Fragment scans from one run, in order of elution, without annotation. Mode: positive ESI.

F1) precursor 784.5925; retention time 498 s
# peak_mz | Abund
184.069 | 10
474.379 | 22
628.469 | 9
629.477 | 8
748.573 | 15
750.577 | 10
766.588 | 16
767.576 | 13
768.599 | 10
784.591 | 100

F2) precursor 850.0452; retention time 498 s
# peak_mz | Abund
184.072 | 12
576.506 | 8
581.251 | 6
659.290 | 25
759.525 | 7
760.539 | 9
761.525 | 7
807.999 | 100
809.004 | 20
847.601 | 6

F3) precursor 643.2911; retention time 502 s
# peak_mz | Abund
240.158 | 4
341.031 | 3
393.081 | 3
523.313 | 4
583.237 | 4
587.265 | 3
623.310 | 6
624.322 | 4
641.404 | 4
643.287 | 100

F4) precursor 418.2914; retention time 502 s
# peak_mz | Abund
202.106 | 10
203.110 | 5
215.933 | 7
231.150 | 8
261.111 | 10
289.253 | 8
303.158 | 6
304.155 | 10
306.174 | 46
418.291 | 100

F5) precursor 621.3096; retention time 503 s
# peak_mz | Abund
196.102 | 2
293.156 | 2
367.346 | 2
433.153 | 14
434.162 | 9
565.246 | 15
566.249 | 5
567.265 | 2
589.314 | 2
621.310 | 100

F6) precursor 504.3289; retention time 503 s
# peak_mz | Abund
208.143 | 17
209.135 | 17
236.127 | 70
254.139 | 48
332.177 | 32
333.184 | 19
392.203 | 56
444.308 | 90
445.310 | 25
504.325 | 100

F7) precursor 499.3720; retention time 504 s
# peak_mz | Abund
190.122 | 37
209.111 | 12
218.118 | 29
234.114 | 16
236.126 | 100
252.118 | 12
254.138 | 45
292.189 | 12
303.145 | 11
368.923 | 13

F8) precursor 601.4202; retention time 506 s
# peak_mz | Abund
219.142 | 48
313.203 | 36
409.263 | 73
447.286 | 54
505.334 | 76
521.394 | 45
543.374 | 100
561.407 | 37
563.372 | 76
564.382 | 38

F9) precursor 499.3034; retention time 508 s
# peak_mz | Abund
190.128 | 4
193.119 | 2
206.125 | 2
236.145 | 3
329.325 | 2
335.217 | 14
336.222 | 3
387.224 | 3
497.336 | 2
499.303 | 100

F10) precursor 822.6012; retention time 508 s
# peak_mz | Abund
221.170 | 11
236.159 | 12
411.326 | 45
412.332 | 24
498.376 | 15
560.380 | 12
762.506 | 16
763.494 | 16
772.568 | 16
822.609 | 100

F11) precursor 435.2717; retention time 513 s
# peak_mz | Abund
191.108 | 23
193.009 | 15
199.146 | 18
211.144 | 19
233.151 | 14
259.965 | 24
323.145 | 25
354.178 | 16
433.312 | 27
435.273 | 100

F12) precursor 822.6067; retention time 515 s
# peak_mz | Abund
719.544 | 24
720.541 | 9
735.537 | 100
736.539 | 45
737.544 | 22
762.497 | 20
763.498 | 11
763.536 | 11
764.540 | 14
822.608 | 73

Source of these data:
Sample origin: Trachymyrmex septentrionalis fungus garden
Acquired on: maXis
Study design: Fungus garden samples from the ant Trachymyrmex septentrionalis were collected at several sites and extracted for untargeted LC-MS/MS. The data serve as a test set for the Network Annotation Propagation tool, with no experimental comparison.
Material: fungus garden
Method: C18 reversed phase, ESI, maXis Q-TOF
Extract: dichloromethane/methanol
Study: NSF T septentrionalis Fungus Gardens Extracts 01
